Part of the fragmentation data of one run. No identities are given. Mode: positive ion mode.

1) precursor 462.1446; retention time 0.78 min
ProductMz:
341.002; 341.013; 429.068; 429.082; 429.088; 445.109; 445.118; 445.130; 445.139; 462.138; 462.147
I:
980; 2500; 980; 2500; 4509; 5000; 9999; 5488; 2990; 5488; 7987

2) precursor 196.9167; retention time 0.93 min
ProductMz:
113.029; 113.044; 152.926; 155.084; 155.103; 196.916; 196.920
I:
1598; 1031; 1031; 2113; 1031; 9999; 7885

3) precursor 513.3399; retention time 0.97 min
ProductMz:
184.067; 276.144; 348.954; 355.040; 364.975; 389.751; 389.882; 390.976; 395.240; 412.178; 428.878; 428.910; 451.014; 452.194; 452.978; 453.192; 513.335; 513.342
I:
467; 467; 467; 467; 467; 467; 467; 467; 467; 467; 467; 467; 467; 467; 467; 467; 9066; 9999

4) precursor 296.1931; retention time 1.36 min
ProductMz:
149.022; 205.080; 205.093; 279.155; 279.159; 279.164; 296.191
I:
9999; 4082; 3264; 5507; 5917; 6733; 4489

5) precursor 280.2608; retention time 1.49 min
ProductMz:
149.021; 149.028; 150.021; 150.025; 150.028; 205.082; 206.079; 206.083; 206.089; 206.093
I:
9999; 2126; 5634; 5839; 5971; 1716; 1903; 3842; 6923; 3620

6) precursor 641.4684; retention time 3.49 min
ProductMz:
58.890; 59.064; 583.399; 583.409; 583.416; 583.422; 583.440; 641.460; 641.474
I:
515; 1031; 2113; 2629; 3144; 2629; 1598; 9999; 6855

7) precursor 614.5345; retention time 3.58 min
ProductMz:
281.243; 281.255; 299.253; 317.266; 317.271; 317.276; 597.495; 597.512; 614.534; 614.541
I:
3143; 3659; 2113; 9999; 7368; 7881; 2628; 3659; 7418; 7881

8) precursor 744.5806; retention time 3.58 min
ProductMz:
133.091; 177.109; 744.577; 744.585
I:
350; 350; 9999; 9264

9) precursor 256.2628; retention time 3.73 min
ProductMz:
133.086; 197.130; 239.146; 239.151; 240.192; 256.260
I:
2228; 1087; 9999; 7773; 543; 5541

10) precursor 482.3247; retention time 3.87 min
ProductMz:
341.287; 341.300; 341.307; 341.313; 465.369; 482.318; 482.327
I:
1498; 8404; 7970; 5991; 1980; 9999; 9949

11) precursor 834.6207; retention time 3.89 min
ProductMz:
834.285; 834.383; 834.485; 834.534; 834.551; 834.567; 834.583; 834.595; 834.604; 834.616; 834.628; 834.636; 834.649; 834.661; 834.669; 834.681; 835.008; 835.085
I:
543; 543; 1087; 1087; 1087; 2827; 3369; 3913; 6630; 7172; 9999; 7172; 8368; 5541; 5000; 2174; 1087; 1087

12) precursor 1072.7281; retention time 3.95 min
ProductMz:
1047.740; 1072.716; 1072.725; 1072.744
I:
980; 9999; 6469; 8036

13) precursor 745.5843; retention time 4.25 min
ProductMz:
195.134; 728.564; 745.575; 745.583; 745.595
I:
355; 709; 9999; 9218; 7446

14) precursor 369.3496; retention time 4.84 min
ProductMz:
59.062; 135.115; 369.350
I:
1598; 1031; 9999

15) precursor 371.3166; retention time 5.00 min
ProductMz:
129.054; 129.057; 147.063; 147.068; 241.174; 241.178; 259.183; 259.192; 259.201; 355.077; 371.315; 371.321
I:
2990; 2500; 1520; 2009; 1520; 2500; 1520; 2009; 1520; 980; 9999; 6518

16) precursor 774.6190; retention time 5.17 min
ProductMz:
288.955; 669.214; 669.919; 670.922; 774.614; 774.625
I:
463; 463; 463; 463; 8100; 9999

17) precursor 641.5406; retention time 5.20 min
ProductMz:
133.088; 177.108; 500.221; 535.709; 535.866; 537.201; 538.027; 580.919; 624.510; 641.534; 641.541; 641.548
I:
229; 229; 229; 229; 229; 229; 229; 229; 458; 9999; 6176; 5903

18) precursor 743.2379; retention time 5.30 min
ProductMz:
59.060; 59.064; 59.073; 699.221; 721.764; 743.227; 743.239; 743.246
I:
592; 917; 592; 621; 621; 8695; 9999; 7841

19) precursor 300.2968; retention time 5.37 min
ProductMz:
89.056; 177.113; 283.168; 283.173; 283.178; 283.240; 283.261; 283.266; 283.306; 300.293; 300.298
I:
816; 816; 4570; 9999; 5429; 816; 408; 1266; 408; 1266; 816

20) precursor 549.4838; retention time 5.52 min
ProductMz:
505.963; 532.395; 540.882; 540.912; 549.479; 549.489
I:
2818; 2818; 2818; 5773; 8590; 9999

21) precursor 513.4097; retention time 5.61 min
ProductMz:
411.874; 453.176; 460.839; 504.858; 513.405; 513.411
I:
515; 515; 515; 1031; 6337; 9999

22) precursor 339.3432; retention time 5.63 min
ProductMz:
322.311; 339.342
I:
980; 9999

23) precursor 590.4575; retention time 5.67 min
ProductMz:
104.105; 199.025; 447.261; 487.355; 530.177; 590.449; 590.459; 590.466
I:
535; 535; 1069; 535; 1069; 9999; 9999; 7753

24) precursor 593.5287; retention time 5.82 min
ProductMz:
584.917
I:
9999

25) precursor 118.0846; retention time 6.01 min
ProductMz:
56.050; 58.077; 76.076; 76.102; 86.093; 86.099; 86.101; 100.109; 101.119; 118.084
I:
247; 495; 495; 495; 1015; 2030; 1262; 495; 767; 9999

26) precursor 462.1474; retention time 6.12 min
ProductMz:
341.010; 429.074; 429.082; 429.088; 429.094; 445.110; 445.116; 445.125; 445.131; 462.141; 462.150
I:
1265; 1673; 2082; 3346; 2082; 5019; 7512; 9999; 5429; 9307; 8448

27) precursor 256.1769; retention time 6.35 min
ProductMz:
89.057; 127.082; 214.152; 239.135; 239.139; 239.146; 239.150; 239.185; 240.965
I:
1319; 1319; 851; 1744; 2170; 9999; 6083; 425; 425

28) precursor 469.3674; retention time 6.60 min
ProductMz:
105.071; 212.130; 411.191; 425.872; 425.901; 425.971; 428.172; 429.354; 430.808; 432.925; 447.775; 460.854; 469.361; 469.373
I:
420; 420; 420; 420; 420; 420; 420; 420; 420; 420; 420; 840; 9999; 8232

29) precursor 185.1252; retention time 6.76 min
ProductMz:
58.994; 84.082; 102.010; 126.092; 144.034; 170.110; 185.128
I:
1638; 5081; 3277; 3277; 3277; 3277; 9999

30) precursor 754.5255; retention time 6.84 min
ProductMz:
184.072; 754.520; 754.532
I:
395; 9999; 6640

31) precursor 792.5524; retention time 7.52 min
ProductMz:
156.113; 184.065; 697.497; 709.805; 710.622; 710.784; 723.546; 732.184; 792.546
I:
606; 606; 1212; 606; 606; 606; 606; 606; 9999

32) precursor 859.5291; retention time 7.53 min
ProductMz:
599.478; 599.485; 599.498; 599.512; 599.519; 859.521; 859.529; 859.537
I:
2221; 3076; 4357; 4785; 3930; 8715; 7436; 9999

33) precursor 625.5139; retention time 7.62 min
ProductMz:
464.995; 542.198; 625.514
I:
398; 796; 9999

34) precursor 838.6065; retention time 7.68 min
ProductMz:
780.507; 780.546; 780.554; 780.562; 780.570; 780.578; 780.586; 838.595; 838.612
I:
1752; 5762; 5762; 5762; 5197; 5197; 2881; 9999; 7121

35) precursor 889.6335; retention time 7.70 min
ProductMz:
827.519; 830.566; 831.523; 831.552; 831.560; 831.580; 831.593; 831.605; 831.617; 889.621; 889.638
I:
922; 922; 922; 4699; 7050; 4240; 1889; 1428; 1889; 9999; 4699

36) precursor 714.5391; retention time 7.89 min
ProductMz:
159.116; 184.075; 580.814; 582.965; 610.740; 626.910; 652.860; 653.019; 653.088; 655.119; 661.651; 714.541; 714.548
I:
388; 1202; 388; 388; 388; 388; 388; 388; 388; 388; 388; 5620; 9999

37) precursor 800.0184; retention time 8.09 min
ProductMz:
184.069; 800.010; 800.022
I:
699; 9999; 9298

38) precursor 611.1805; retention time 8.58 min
ProductMz:
59.065; 74.100; 355.064; 356.055; 605.711; 611.179
I:
325; 325; 649; 325; 682; 9999

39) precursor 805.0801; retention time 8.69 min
ProductMz:
184.071; 782.555
I:
3846; 9999

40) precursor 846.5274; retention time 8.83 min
ProductMz:
184.071; 807.547; 807.555; 807.568; 807.588; 846.519; 846.527; 846.540
I:
540; 1378; 2217; 4702; 2217; 9999; 5161; 6596

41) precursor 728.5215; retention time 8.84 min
ProductMz:
184.069; 523.474; 728.521; 728.528
I:
397; 794; 9999; 9999

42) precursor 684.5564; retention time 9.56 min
ProductMz:
147.067; 667.530; 684.550; 684.561
I:
515; 1031; 9999; 6855

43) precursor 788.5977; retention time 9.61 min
ProductMz:
730.579; 730.591; 788.601
I:
1936; 1936; 9999

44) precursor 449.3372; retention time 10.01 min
ProductMz:
59.060; 59.075; 449.340
I:
3283; 522; 9999

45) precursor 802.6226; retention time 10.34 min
ProductMz:
744.561; 744.576; 744.588; 802.613; 802.625; 802.633
I:
4201; 9999; 5761; 5019; 6132; 5800

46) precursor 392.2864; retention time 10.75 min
ProductMz:
113.133; 149.023; 149.030; 150.024; 150.031; 167.028; 167.031; 167.035; 279.159; 280.156; 280.163; 392.281; 392.290
I:
629; 3935; 1237; 1866; 1440; 832; 1034; 1237; 1034; 1237; 1237; 6410; 9999

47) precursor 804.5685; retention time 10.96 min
ProductMz:
746.584; 787.578; 804.564; 804.576
I:
719; 951; 9999; 5429

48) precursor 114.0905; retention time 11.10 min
ProductMz:
55.022; 55.030; 57.943; 58.071; 69.072; 69.077; 69.079; 72.044; 72.052; 72.089; 77.040; 79.055; 79.058; 114.087; 114.089; 114.090; 114.092; 114.093
I:
344; 344; 344; 344; 344; 344; 344; 344; 344; 344; 344; 344; 687; 2510; 5327; 4638; 9999; 4638

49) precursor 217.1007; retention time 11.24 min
ProductMz:
98.973; 158.010; 158.013; 158.020; 175.986; 217.098; 217.104
I:
1031; 5771; 3659; 2113; 1031; 4226; 9999

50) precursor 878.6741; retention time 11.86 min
ProductMz:
820.588; 820.596; 820.605; 820.617; 820.633; 820.645; 878.669; 878.686
I:
3429; 5511; 9510; 9838; 8164; 4246; 9999; 9671

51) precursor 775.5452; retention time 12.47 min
ProductMz:
752.538; 752.573; 773.672; 775.540; 775.548; 775.556
I:
687; 687; 465; 9999; 7583; 7363

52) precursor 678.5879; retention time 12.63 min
ProductMz:
58.889; 59.061; 59.066; 676.480; 678.584; 678.591
I:
382; 1564; 1183; 763; 6756; 9999

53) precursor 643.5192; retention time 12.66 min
ProductMz:
341.287; 436.976; 477.919; 480.312; 482.923; 501.115; 508.343; 511.064; 536.880; 565.951; 575.490; 575.534; 581.825; 584.091; 584.214; 610.543; 643.510; 643.518
I:
543; 543; 543; 543; 543; 543; 543; 543; 543; 543; 543; 543; 543; 543; 543; 1087; 5000; 9999

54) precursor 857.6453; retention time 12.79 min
ProductMz:
857.446; 857.483; 857.500; 857.508; 857.591; 857.603; 857.612; 857.624; 857.636; 857.645; 857.653; 857.674; 857.682; 857.690; 857.711; 857.810; 857.918; 858.104
I:
722; 1481; 1119; 1841; 1119; 1119; 3357; 4187; 5307; 6606; 9999; 3825; 3393; 1553; 794; 722; 361; 722

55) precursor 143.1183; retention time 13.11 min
ProductMz:
83.003; 84.078; 101.004; 101.010; 101.105; 101.108; 102.089; 143.117; 143.120
I:
1165; 1165; 752; 1165; 1165; 1542; 752; 9999; 9584

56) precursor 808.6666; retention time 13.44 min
ProductMz:
125.042; 646.604; 790.633; 790.657; 790.665; 790.685; 808.660; 808.672
I:
562; 1124; 1124; 2304; 1742; 2865; 9999; 5786

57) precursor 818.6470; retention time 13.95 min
ProductMz:
184.072; 656.618; 818.649
I:
1042; 1042; 9999

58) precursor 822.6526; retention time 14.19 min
ProductMz:
809.628; 809.644; 809.660; 822.653; 822.661
I:
3435; 2849; 3715; 6816; 9999

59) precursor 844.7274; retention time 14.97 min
ProductMz:
844.549; 844.594; 844.607; 844.623; 844.635; 844.648; 844.660; 844.672; 844.685; 844.693; 844.701; 844.714; 844.722; 844.730; 844.738; 844.750; 844.767
I:
1330; 1330; 3091; 4421; 6137; 6225; 5278; 4892; 5019; 6352; 6694; 9999; 8710; 9057; 9096; 5366; 2661

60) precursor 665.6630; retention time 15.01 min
ProductMz:
647.624; 647.638; 647.652; 647.660; 647.674; 665.653; 665.661
I:
2081; 4570; 9999; 6655; 2490; 9838; 8407

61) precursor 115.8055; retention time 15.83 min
ProductMz:
72.082; 74.099
I:
465; 9999

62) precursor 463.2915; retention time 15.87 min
ProductMz:
179.027; 342.009; 430.074; 446.104; 446.113; 446.125; 446.134; 446.140; 463.289; 463.295
I:
1598; 1598; 1598; 5258; 4741; 6337; 2629; 3659; 5771; 9999

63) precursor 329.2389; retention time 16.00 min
ProductMz:
98.982; 174.989; 174.995; 176.984; 250.998; 252.989; 252.998; 269.190; 329.236; 329.241
I:
2027; 5360; 3334; 2680; 3334; 2680; 7321; 1307; 4643; 9999

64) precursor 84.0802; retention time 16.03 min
ProductMz:
84.042; 84.060; 84.074; 84.078; 84.082; 84.085; 84.089; 84.095
I:
913; 959; 2374; 6620; 9999; 6210; 1918; 1872

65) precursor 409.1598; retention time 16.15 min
ProductMz:
130.157; 351.168; 392.283; 409.161
I:
1504; 1504; 1504; 9999

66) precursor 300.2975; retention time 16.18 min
ProductMz:
133.083; 242.054; 265.209; 283.165; 283.174; 283.179; 283.274; 300.297
I:
1058; 793; 529; 3227; 9999; 6191; 529; 1640

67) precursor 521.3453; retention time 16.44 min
ProductMz:
463.274; 463.286; 463.292; 463.298; 463.305; 521.339; 521.349
I:
1666; 3659; 9999; 5327; 4672; 3005; 3332

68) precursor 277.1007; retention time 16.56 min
ProductMz:
59.066; 175.051; 218.990; 218.996; 219.002; 277.099
I:
444; 1378; 889; 1822; 1822; 9999

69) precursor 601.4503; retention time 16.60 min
ProductMz:
541.216; 592.926; 601.444; 601.458
I:
1339; 893; 4553; 9999

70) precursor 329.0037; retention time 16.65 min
ProductMz:
98.984; 174.986; 174.992; 174.995; 176.984; 176.990; 250.998; 252.992; 252.997; 329.006
I:
2680; 2027; 3334; 2680; 2027; 3334; 3987; 3987; 5360; 9999

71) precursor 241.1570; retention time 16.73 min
ProductMz:
139.991; 139.996; 163.997; 164.000; 180.976; 181.021; 181.035; 182.987; 182.996
I:
1608; 3879; 1924; 1924; 1608; 9999; 2240; 1924; 1924

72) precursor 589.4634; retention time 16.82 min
ProductMz:
589.158; 589.213; 589.292; 589.316; 589.326; 589.395; 589.402; 589.412; 589.422; 589.429; 589.450; 589.463; 589.505; 589.868
I:
2827; 1631; 2174; 2827; 2827; 2174; 2827; 3913; 2827; 5541; 7172; 9999; 2174; 1087

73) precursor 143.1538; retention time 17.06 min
ProductMz:
59.066; 84.078; 84.081; 84.086; 101.104; 101.111; 143.150; 143.154
I:
935; 1449; 1915; 1449; 1915; 4297; 6215; 9999

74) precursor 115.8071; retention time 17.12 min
ProductMz:
72.081; 74.098
I:
454; 9999

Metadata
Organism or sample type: Homo sapiens
Study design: Plasma lipidomics of women with cervical intraepithelial neoplasia grades 1 and 2/3, cervical cancer, and healthy controls. The study asks how plasma lipids change along progression from normal to precancer to cancer.
Preparation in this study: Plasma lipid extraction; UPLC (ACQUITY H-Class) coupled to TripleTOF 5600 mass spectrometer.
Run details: material: plasma
Title: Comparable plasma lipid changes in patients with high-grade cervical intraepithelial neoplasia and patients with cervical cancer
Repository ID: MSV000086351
